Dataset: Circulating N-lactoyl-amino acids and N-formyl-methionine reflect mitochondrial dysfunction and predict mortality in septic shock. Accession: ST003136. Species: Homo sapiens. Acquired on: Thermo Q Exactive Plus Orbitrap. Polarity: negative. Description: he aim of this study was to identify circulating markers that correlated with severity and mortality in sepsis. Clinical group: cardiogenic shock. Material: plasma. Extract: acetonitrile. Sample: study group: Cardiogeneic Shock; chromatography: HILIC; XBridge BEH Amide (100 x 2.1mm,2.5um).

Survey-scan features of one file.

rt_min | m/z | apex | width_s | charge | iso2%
4.12 | 192.066 | 2.5e6 | 7 | 1 | -
4.12 | 224.022 | 2.0e6 | 6 | - | -
4.12 | 260.082 | 1.5e6 | 7 | 1 | 40
4.12 | 253.093 | 1.5e6 | 6 | 1 | -
4.12 | 277.015 | 1.4e6 | 7 | 1 | 42
4.12 | 87.009 | 1.4e6 | 6 | - | -
4.12 | 263.092 | 1.3e6 | 7 | - | -
4.12 | 256.103 | 1.2e6 | 6 | 1 | -
4.12 | 221.012 | 1.2e6 | 6 | - | -
4.12 | 227.033 | 9.2e5 | 6 | - | -
4.12 | 182.066 | 8.9e5 | 7 | - | -
4.12 | 196.048 | 8.3e5 | 5 | - | -
4.14 | 89.025 | 3.8e8 | 5 | 1 | 1
4.14 | 92.035 | 3.5e8 | 5 | 1 | 1
4.14 | 164.072 | 8.3e7 | 8 | 1 | -
4.14 | 103.040 | 3.8e7 | 3 | 1 | 16
4.14 | 199.038 | 1.9e7 | 8 | 1 | 30
4.14 | 223.082 | 1.3e7 | 8 | 1 | 2
4.14 | 163.061 | 2.5e6 | 8 | 1 | 11
4.14 | 215.033 | 2.4e6 | 8 | 1 | 36
4.14 | 155.002 | 2.3e6 | 6 | 1 | -
4.14 | 134.895 | 2.2e6 | 7 | - | -
4.14 | 147.045 | 1.9e6 | 7 | 1 | -
4.14 | 204.048 | 1.3e6 | 6 | - | -
4.14 | 357.067 | 9.6e5 | 7 | 1 | -
4.14 | 360.077 | 8.8e5 | 7 | - | -
4.14 | 425.148 | 8.6e5 | 6 | 1 | -
4.14 | 206.067 | 8.3e5 | 8 | - | -
4.15 | 201.058 | 3.5e6 | 9 | 1 | -
4.15 | 204.068 | 2.9e6 | 9 | - | -
4.15 | 203.064 | 1.4e6 | 7 | - | -
4.15 | 206.074 | 1.2e6 | 6 | - | -
4.15 | 207.078 | 1.2e6 | 8 | 1 | -
4.15 | 200.061 | 1.1e6 | 9 | - | -
4.17 | 103.040 | 4.0e7 | 9 | 1 | -
4.21 | 92.035 | 8.6e7 | 6 | - | -
4.21 | 101.061 | 1.1e6 | 40 | - | -
4.21 | 280.071 | 9.4e5 | 7 | 1 | 35
4.21 | 244.094 | 8.7e5 | 7 | - | -
4.23 | 189.041 | 3.5e7 | 6 | 1 | 1
4.23 | 116.072 | 1.2e6 | 6 | - | -
4.23 | 129.019 | 1.1e6 | 7 | 1 | -
4.25 | 130.087 | 1.5e8 | 7 | 1 | -
4.25 | 131.091 | 1.0e7 | 7 | 1 | -
4.25 | 73.030 | 2.8e6 | 6 | 1 | -
4.25 | 104.044 | 1.3e6 | 8 | - | -
4.27 | 269.055 | 2.1e6 | 6 | 1 | 32
4.29 | 130.051 | 5.5e6 | 5 | 1 | -
4.29 | 141.017 | 4.9e6 | 12 | - | -
4.29 | 88.041 | 1.7e6 | 5 | - | -
4.29 | 135.068 | 1.1e6 | 5 | - | -
4.29 | 83.025 | 9.0e5 | 9 | - | -
4.31 | 243.062 | 1.9e7 | 8 | 1 | 1
4.31 | 153.031 | 8.4e5 | 8 | 1 | -
4.35 | 183.016 | 2.3e7 | 10 | 1 | -
4.35 | 140.010 | 9.0e5 | 10 | - | -
4.37 | 218.104 | 2.3e6 | 6 | 1 | -
4.37 | 165.005 | 1.2e6 | 11 | 1 | -
4.41 | 119.035 | 4.7e7 | 8 | 1 | 1
4.41 | 247.063 | 1.2e6 | 6 | 1 | -
4.41 | 158.082 | 8.8e5 | 6 | 1 | -
4.43 | 143.071 | 9.7e6 | 6 | 1 | 1
4.43 | 149.046 | 2.3e6 | 7 | 1 | -
4.45 | 130.087 | 9.1e7 | 7 | 1 | -
4.45 | 128.072 | 1.5e6 | 6 | 1 | 13
4.49 | 160.062 | 6.2e6 | 6 | 1 | -
4.49 | 83.025 | 9.7e5 | 30 | - | -
4.51 | 151.061 | 3.0e6 | 6 | 1 | -
4.53 | 256.060 | 5.5e6 | 7 | 1 | 32
4.53 | 187.038 | 3.1e6 | 8 | 1 | 35
4.53 | 144.067 | 2.1e6 | 6 | 1 | -
4.53 | 260.024 | 9.4e5 | 8 | 1 | 4
4.55 | 116.035 | 2.4e6 | 6 | 1 | -
4.55 | 130.051 | 1.7e6 | 6 | 1 | -
4.55 | 279.089 | 1.3e6 | 8 | 1 | -
4.55 | 82.954 | 1.1e6 | 13 | - | -
4.55 | 142.051 | 1.1e6 | 7 | 1 | -
4.55 | 197.808 | 8.1e5 | 8 | - | -
4.57 | 148.044 | 2.3e7 | 7 | 1 | 5
4.59 | 144.030 | 4.8e6 | 8 | 1 | -
4.59 | 126.020 | 3.3e6 | 8 | 1 | -
4.59 | 258.075 | 2.0e6 | 6 | 1 | 32
4.59 | 102.020 | 8.5e5 | 8 | - | -
4.61 | 139.026 | 1.1e6 | 4 | - | -
4.61 | 171.041 | 1.0e6 | 6 | 1 | -
4.63 | 151.007 | 2.1e6 | 7 | 1 | 4
4.65 | 92.035 | 3.8e6 | 6 | - | -
4.65 | 96.021 | 9.4e5 | 5 | - | -
4.67 | 176.093 | 2.7e6 | 6 | 1 | -
4.67 | 202.109 | 1.0e6 | 7 | 1 | -
4.77 | 165.005 | 1.4e7 | 9 | 1 | 1
4.77 | 387.053 | 2.3e6 | 11 | 1 | 2
4.77 | 468.171 | 1.6e6 | 6 | 1 | -
4.77 | 222.135 | 1.0e6 | 8 | 1 | -
4.79 | 182.032 | 1.4e8 | 9 | 1 | 1
4.79 | 180.067 | 6.6e7 | 7 | 1 | -
4.79 | 139.026 | 1.9e7 | 9 | 1 | -
4.79 | 96.021 | 3.8e6 | 9 | 1 | -
4.79 | 183.029 | 2.4e6 | 9 | 1 | -
4.79 | 385.088 | 1.1e6 | 7 | 1 | -
4.85 | 199.969 | 2.1e7 | 7 | 1 | 9
4.85 | 103.040 | 1.1e6 | 9 | - | -
4.89 | 116.072 | 1.1e8 | 7 | 1 | -
4.89 | 128.035 | 5.9e7 | 6 | 1 | 1
4.89 | 146.046 | 9.6e6 | 7 | 1 | -
4.89 | 117.075 | 6.2e6 | 7 | 1 | -
4.89 | 129.039 | 3.5e6 | 6 | 1 | -
4.89 | 329.029 | 1.2e6 | 7 | 1 | -
4.91 | 124.007 | 2.2e7 | 8 | 1 | 5
4.91 | 271.004 | 2.2e6 | 6 | 1 | 9
4.91 | 308.099 | 1.5e6 | 16 | 1 | 3
4.91 | 101.061 | 9.4e5 | 23 | - | -
4.93 | 83.025 | 1.2e6 | 12 | - | -
4.94 | 105.019 | 3.4e6 | 4 | - | -
4.98 | 102.056 | 1.1e6 | 6 | 1 | -
5.02 | 105.019 | 1.0e7 | 9 | 1 | 1
5.02 | 128.072 | 2.5e6 | 7 | 1 | -
5.02 | 180.034 | 1.6e6 | 8 | 1 | 11
5.04 | 114.056 | 3.9e7 | 7 | 1 | -
5.04 | 141.017 | 8.5e6 | 57 | 1 | -
5.04 | 139.026 | 2.6e6 | 9 | - | -
5.04 | 287.052 | 2.5e6 | 6 | 1 | -
5.04 | 196.059 | 1.4e6 | 6 | - | -
5.04 | 111.020 | 1.2e6 | 7 | - | -
5.04 | 248.072 | 1.1e6 | 14 | - | -
5.04 | 314.119 | 9.0e5 | 10 | - | -
5.06 | 92.035 | 2.5e7 | 5 | - | -
5.06 | 123.048 | 6.6e6 | 3 | - | -
5.06 | 294.120 | 5.9e6 | 5 | 1 | -
5.06 | 184.098 | 5.2e6 | 9 | 1 | -
5.06 | 300.140 | 5.2e6 | 5 | 1 | -
5.06 | 90.019 | 1.9e6 | 5 | - | -
5.06 | 171.078 | 1.5e6 | 8 | - | -
5.06 | 364.162 | 1.4e6 | 9 | 1 | -
5.06 | 370.182 | 1.3e6 | 9 | 1 | -
5.06 | 351.141 | 1.1e6 | 6 | 1 | 12
5.06 | 357.161 | 1.1e6 | 5 | - | -
5.06 | 242.052 | 1.1e6 | 16 | 1 | -
5.06 | 175.072 | 1.1e6 | 6 | - | -
5.08 | 74.024 | 1.6e7 | 7 | - | -
5.08 | 177.041 | 3.5e6 | 15 | - | -
5.08 | 181.072 | 3.4e6 | 8 | 1 | -
5.08 | 360.131 | 3.1e6 | 13 | 1 | -
5.08 | 366.150 | 2.5e6 | 12 | 1 | -
5.08 | 217.048 | 1.5e6 | 7 | 1 | 47
5.08 | 401.698 | 1.0e6 | 6 | 2 | -
5.08 | 311.666 | 1.0e6 | 7 | 2 | -
5.08 | 404.708 | 8.6e5 | 7 | 2 | -
5.10 | 215.033 | 1.3e8 | 13 | 1 | 33
5.10 | 221.053 | 1.1e8 | 13 | - | -
5.10 | 223.050 | 3.6e7 | 13 | 1 | 1
5.10 | 220.050 | 7.3e6 | 13 | - | -
5.10 | 247.051 | 4.4e6 | 6 | 1 | -
5.10 | 222.047 | 2.3e6 | 13 | - | -
5.12 | 132.030 | 1.0e7 | 7 | 1 | -
5.12 | 216.099 | 3.3e6 | 6 | 1 | -
5.12 | 85.030 | 3.3e6 | 7 | - | -
5.12 | 136.033 | 2.0e6 | 3 | - | -
5.12 | 114.020 | 1.3e6 | 8 | - | -
5.12 | 196.073 | 1.0e6 | 6 | - | -
5.14 | 89.025 | 3.5e7 | 13 | 1 | 3
5.14 | 92.035 | 3.4e7 | 5 | - | -
5.14 | 71.014 | 1.5e7 | 5 | 1 | 4
5.14 | 149.046 | 1.4e7 | 9 | 1 | 1
5.14 | 155.046 | 1.4e7 | 8 | 1 | 1
5.14 | 123.048 | 1.3e7 | 6 | - | -
5.14 | 311.110 | 2.1e6 | 6 | 1 | 4
5.14 | 131.046 | 2.1e6 | 5 | - | -
5.14 | 317.130 | 1.9e6 | 5 | - | -
5.14 | 88.041 | 1.4e6 | 5 | - | -
5.16 | 135.030 | 1.1e8 | 8 | 1 | 1
5.16 | 373.126 | 1.0e7 | 14 | - | -
5.16 | 367.105 | 5.7e6 | 14 | 1 | 3
5.16 | 139.051 | 5.3e6 | 5 | 1 | -
5.16 | 136.033 | 4.9e6 | 6 | - | -
5.16 | 379.146 | 3.9e6 | 14 | - | -
5.16 | 365.139 | 3.4e6 | 10 | - | -
5.16 | 173.057 | 2.8e6 | 9 | 1 | -
5.16 | 372.130 | 2.2e6 | 14 | - | -
5.16 | 72.993 | 1.9e6 | 12 | - | -
5.16 | 371.160 | 1.6e6 | 10 | - | -
5.16 | 310.097 | 1.5e6 | 6 | 1 | 20
5.16 | 316.117 | 1.2e6 | 6 | 1 | 18
5.16 | 315.094 | 1.0e6 | 8 | - | -
5.16 | 159.077 | 9.3e5 | 6 | - | -
5.16 | 321.113 | 9.1e5 | 7 | - | -
5.16 | 197.082 | 9.0e5 | 6 | - | -
5.16 | 163.061 | 8.7e5 | 7 | - | -
5.16 | 378.151 | 8.5e5 | 15 | - | -
5.18 | 179.056 | 7.0e7 | 13 | 1 | 1
5.18 | 185.076 | 6.1e7 | 12 | 1 | 1
5.18 | 113.024 | 2.4e7 | 12 | 1 | 1
5.18 | 118.041 | 2.2e7 | 12 | - | -
5.18 | 74.024 | 2.0e7 | 8 | - | -
5.18 | 71.014 | 1.7e7 | 6 | 1 | 4
5.18 | 101.025 | 1.7e7 | 6 | 1 | 2
5.18 | 119.035 | 1.5e7 | 12 | 1 | 1
5.18 | 161.046 | 1.5e7 | 10 | 1 | 1
5.18 | 105.038 | 1.4e7 | 10 | - | -
5.18 | 167.066 | 1.3e7 | 10 | - | -
5.18 | 143.035 | 1.1e7 | 12 | 1 | -
5.18 | 149.055 | 9.7e6 | 12 | - | -
5.18 | 239.077 | 8.6e6 | 12 | 1 | 2
5.18 | 245.097 | 8.5e6 | 12 | 1 | 2
5.18 | 87.009 | 5.1e6 | 13 | 1 | 3
5.18 | 131.035 | 4.9e6 | 12 | - | -
5.18 | 245.078 | 4.5e6 | 6 | 1 | -
5.18 | 90.019 | 4.2e6 | 9 | - | -
5.18 | 184.073 | 4.0e6 | 12 | - | -
5.18 | 136.052 | 3.9e6 | 12 | - | -
5.18 | 222.062 | 3.1e6 | 12 | 1 | -
5.18 | 228.082 | 2.7e6 | 12 | - | -
5.18 | 154.062 | 2.7e6 | 12 | - | -
5.18 | 95.014 | 2.1e6 | 12 | 1 | -
5.18 | 75.009 | 1.7e6 | 9 | - | -
5.18 | 359.120 | 1.7e6 | 10 | - | -
5.18 | 100.031 | 1.7e6 | 10 | - | -
5.18 | 125.024 | 1.2e6 | 10 | - | -
5.18 | 117.038 | 1.1e6 | 10 | - | -
5.18 | 83.014 | 9.8e5 | 10 | - | -
5.18 | 75.000 | 9.4e5 | 12 | - | -
5.18 | 221.066 | 8.3e5 | 8 | 1 | 41
5.18 | 166.062 | 8.3e5 | 10 | - | -
5.20 | 366.109 | 1.7e6 | 15 | - | -
5.22 | 124.007 | 3.3e6 | 4 | - | -
5.24 | 102.056 | 1.2e7 | 7 | 1 | -
5.24 | 116.929 | 1.7e6 | 11 | - | -
5.24 | 282.084 | 1.5e6 | 7 | - | -
5.24 | 249.024 | 1.4e6 | 4 | - | -
5.26 | 167.021 | 2.1e8 | 7 | 1 | 1
5.26 | 166.013 | 8.1e6 | 6 | - | -
5.26 | 183.016 | 5.5e6 | 5 | - | -
5.26 | 315.042 | 3.5e6 | 8 | 1 | -
5.26 | 256.991 | 3.0e6 | 4 | - | -
5.26 | 168.018 | 2.9e6 | 7 | 1 | -
5.26 | 181.000 | 1.8e6 | 6 | 1 | -
5.26 | 303.058 | 8.9e5 | 8 | - | -
5.28 | 335.050 | 8.2e7 | 7 | 1 | 1
5.28 | 165.005 | 1.1e7 | 7 | 1 | 6
5.28 | 357.032 | 3.8e6 | 8 | 1 | 2
5.32 | 89.025 | 3.6e6 | 8 | - | -
5.36 | 165.041 | 3.1e6 | 11 | 1 | -
5.36 | 101.061 | 8.8e5 | 16 | - | -
5.38 | 149.046 | 4.0e6 | 5 | 1 | -
5.38 | 155.046 | 2.5e6 | 5 | 1 | -
5.42 | 137.996 | 1.5e6 | 5 | - | -
5.44 | 158.989 | 1.7e7 | 4 | - | -
5.44 | 139.976 | 5.7e6 | 5 | - | -
5.44 | 89.025 | 3.4e6 | 10 | - | -
5.44 | 142.975 | 2.3e6 | 4 | 1 | 11
5.46 | 114.980 | 2.8e6 | 7 | - | -
5.48 | 142.975 | 3.1e6 | 16 | 1 | 9
5.48 | 550.898 | 2.6e6 | 13 | 1 | 16
5.48 | 156.998 | 2.2e6 | 17 | - | -
5.48 | 255.971 | 1.3e6 | 16 | 1 | -
5.48 | 410.909 | 1.2e6 | 17 | - | -
5.48 | 744.853 | 1.0e6 | 13 | - | -
5.48 | 156.982 | 9.5e5 | 14 | - | -
5.48 | 588.834 | 9.3e5 | 17 | - | -
5.50 | 88.041 | 8.9e6 | 3 | 1 | 11
5.50 | 646.876 | 2.9e6 | 13 | 1 | 38
5.50 | 312.933 | 1.1e6 | 19 | - | -
5.51 | 156.991 | 3.4e8 | 8 | 1 | 8
5.51 | 130.051 | 1.2e6 | 7 | - | -
5.53 | 189.028 | 3.2e7 | 7 | 1 | 7
5.53 | 88.041 | 3.0e7 | 6 | 1 | 3
5.53 | 186.017 | 2.4e7 | 6 | 1 | 7
5.53 | 450.922 | 1.9e7 | 13 | 1 | 28
5.53 | 548.899 | 6.9e6 | 13 | 1 | -
5.53 | 218.054 | 5.1e6 | 6 | - | -
5.53 | 384.982 | 3.9e6 | 6 | 1 | 26
5.53 | 221.064 | 3.5e6 | 6 | - | -
5.53 | 381.972 | 3.1e6 | 6 | 1 | 20
5.53 | 482.959 | 2.6e6 | 6 | 1 | 32
5.53 | 479.949 | 2.0e6 | 6 | 1 | 32
5.53 | 215.044 | 1.9e6 | 6 | - | -
5.53 | 287.005 | 1.7e6 | 6 | - | -
5.53 | 283.995 | 1.3e6 | 6 | 1 | 12
5.53 | 580.936 | 1.1e6 | 6 | - | -
5.53 | 577.926 | 9.7e5 | 6 | 1 | 39
5.55 | 352.945 | 3.8e7 | 14 | 1 | 21
5.55 | 256.966 | 2.8e6 | 16 | 1 | 4
5.55 | 157.056 | 1.6e6 | 12 | - | -
5.55 | 137.996 | 1.6e6 | 8 | - | -
5.57 | 91.051 | 3.9e7 | 5 | - | -
5.57 | 254.968 | 1.9e7 | 16 | - | -
5.57 | 156.985 | 2.5e6 | 17 | 1 | 7
5.57 | 228.039 | 1.8e6 | 6 | 1 | -
5.57 | 156.996 | 1.7e6 | 19 | - | -
5.57 | 130.062 | 1.3e6 | 6 | - | -
5.57 | 335.930 | 1.1e6 | 14 | 1 | 22
5.57 | 156.928 | 1.0e6 | 6 | 1 | 14
5.59 | 506.888 | 2.1e6 | 16 | - | -
5.59 | 686.811 | 1.4e6 | 16 | 1 | 46
5.59 | 157.000 | 8.6e5 | 19 | - | -
5.61 | 310.935 | 5.4e6 | 19 | 1 | -
5.61 | 408.912 | 4.3e6 | 17 | - | -
5.61 | 158.970 | 2.6e6 | 21 | 1 | 9
5.61 | 392.880 | 1.3e6 | 20 | 1 | 29
5.61 | 212.957 | 1.1e6 | 21 | 1 | 17
5.63 | 114.980 | 3.3e6 | 17 | 1 | 7
5.67 | 216.028 | 3.0e7 | 6 | 1 | 8
5.67 | 220.119 | 3.7e6 | 6 | 1 | -
5.67 | 146.082 | 1.9e6 | 6 | 1 | -
5.67 | 229.176 | 1.8e6 | 7 | 1 | -
5.67 | 411.982 | 1.1e6 | 6 | 1 | 20
5.67 | 314.005 | 9.8e5 | 6 | 1 | 15
5.67 | 152.120 | 8.5e5 | 6 | 1 | -
5.69 | 118.051 | 4.9e7 | 7 | 1 | 1
5.69 | 275.065 | 7.0e6 | 5 | 1 | 6
5.69 | 294.903 | 2.1e6 | 21 | - | -
5.69 | 137.996 | 1.9e6 | 10 | 1 | 8
5.69 | 83.025 | 1.2e6 | 6 | - | -
5.69 | 248.065 | 8.1e5 | 7 | - | -
5.71 | 127.051 | 8.4e6 | 5 | 1 | -
5.71 | 315.042 | 1.9e6 | 8 | 1 | -
5.71 | 225.028 | 1.7e6 | 6 | 1 | -
5.71 | 92.035 | 1.6e6 | 14 | - | -
5.71 | 101.061 | 9.8e5 | 52 | - | -
5.73 | 165.040 | 2.1e6 | 6 | - | -
5.73 | 89.025 | 1.9e6 | 16 | - | -
5.73 | 179.056 | 1.8e6 | 7 | - | -
5.73 | 119.017 | 1.3e6 | 8 | 1 | -
5.73 | 185.076 | 1.2e6 | 7 | - | -
5.73 | 231.039 | 1.1e6 | 5 | - | -
5.73 | 135.030 | 1.1e6 | 6 | - | -
5.73 | 233.046 | 1.1e6 | 4 | - | -
5.73 | 195.051 | 9.9e5 | 6 | - | -
5.73 | 155.046 | 8.4e5 | 6 | - | -
5.75 | 74.025 | 6.9e6 | 5 | 1 | -
5.75 | 172.002 | 3.2e6 | 5 | - | -
5.75 | 174.008 | 3.0e6 | 5 | - | -
5.75 | 434.948 | 9.3e5 | 3 | - | -
5.77 | 158.035 | 9.3e6 | 3 | - | -
5.77 | 156.028 | 9.3e6 | 5 | 1 | -
5.77 | 200.054 | 8.4e6 | 5 | - | -
5.77 | 238.994 | 7.3e6 | 5 | - | -
5.77 | 418.974 | 4.2e6 | 3 | - | -
5.77 | 336.971 | 3.8e6 | 5 | - | -
5.77 | 278.987 | 2.3e6 | 5 | - | -
5.77 | 196.983 | 1.3e6 | 3 | - | -
5.77 | 376.964 | 1.2e6 | 3 | - | -
5.77 | 170.044 | 1.1e6 | 3 | - | -
5.77 | 209.054 | 8.3e5 | 3 | - | -
5.79 | 320.997 | 1.7e7 | 5 | 1 | 7
5.79 | 403.000 | 1.6e7 | 6 | 1 | 6
5.79 | 485.003 | 1.0e7 | 6 | 1 | 8
5.79 | 141.011 | 3.4e6 | 5 | - | -
5.79 | 500.977 | 2.3e6 | 5 | - | -
5.79 | 360.990 | 2.1e6 | 5 | - | -
5.79 | 141.009 | 1.9e6 | 7 | - | -
5.79 | 442.993 | 1.4e6 | 5 | 1 | -
5.79 | 322.041 | 1.3e6 | 5 | - | -
5.79 | 320.034 | 1.3e6 | 5 | - | -
5.79 | 664.984 | 1.2e6 | 5 | - | -
5.79 | 402.037 | 1.1e6 | 5 | - | -
5.79 | 524.996 | 9.9e5 | 6 | - | -
5.79 | 508.964 | 8.8e5 | 7 | - | -
5.79 | 240.038 | 8.5e5 | 6 | - | -
5.79 | 238.031 | 8.2e5 | 6 | - | -
5.80 | 567.007 | 6.5e6 | 6 | 1 | 7
5.80 | 141.011 | 4.8e6 | 8 | - | -
5.80 | 649.010 | 3.8e6 | 7 | 1 | 8
5.80 | 731.013 | 1.8e6 | 7 | - | -
5.80 | 672.971 | 1.2e6 | 7 | - | -
5.80 | 590.968 | 1.1e6 | 7 | 1 | -
5.80 | 404.044 | 1.0e6 | 5 | - | -
5.84 | 141.017 | 7.4e8 | 32 | 1 | 1
5.84 | 305.023 | 1.6e8 | 30 | 1 | -
5.84 | 223.020 | 1.1e8 | 30 | 1 | -
5.84 | 715.039 | 7.1e6 | 16 | 1 | 7
5.84 | 797.042 | 2.5e6 | 15 | 1 | 8
5.84 | 291.008 | 1.8e6 | 30 | - | -
5.84 | 288.008 | 1.7e6 | 30 | - | -
5.86 | 552.036 | 4.4e6 | 17 | - | -
5.86 | 471.034 | 1.7e6 | 29 | - | -
5.86 | 903.006 | 1.3e6 | 14 | 1 | -
5.86 | 209.004 | 8.6e5 | 30 | - | -
5.88 | 388.030 | 1.1e7 | 30 | 1 | 3
5.88 | 141.023 | 5.3e6 | 31 | - | -
5.88 | 879.045 | 1.3e6 | 14 | - | -
5.88 | 697.998 | 8.6e5 | 16 | - | -
5.88 | 141.028 | 8.1e5 | 30 | - | -
5.90 | 227.065 | 2.7e7 | 6 | 1 | -
5.90 | 391.071 | 7.0e6 | 6 | 1 | -
5.90 | 473.074 | 4.6e6 | 7 | 1 | -
5.90 | 555.077 | 2.7e6 | 7 | 1 | -
5.90 | 127.051 | 1.7e6 | 6 | - | -
5.90 | 637.081 | 1.7e6 | 6 | 1 | -
5.90 | 140.998 | 1.4e6 | 6 | - | -
5.90 | 249.047 | 1.4e6 | 7 | - | -
5.90 | 413.053 | 1.0e6 | 7 | - | -
5.90 | 719.083 | 9.9e5 | 7 | 1 | -
5.90 | 331.051 | 9.6e5 | 7 | - | -
5.92 | 145.062 | 3.1e7 | 7 | 1 | 1
5.92 | 124.002 | 2.4e7 | 31 | 1 | -
5.92 | 309.068 | 8.0e6 | 6 | 1 | -
5.92 | 141.011 | 5.3e6 | 10 | - | -
5.92 | 141.073 | 3.7e6 | 13 | 1 | -
5.92 | 167.044 | 1.7e6 | 7 | - | -
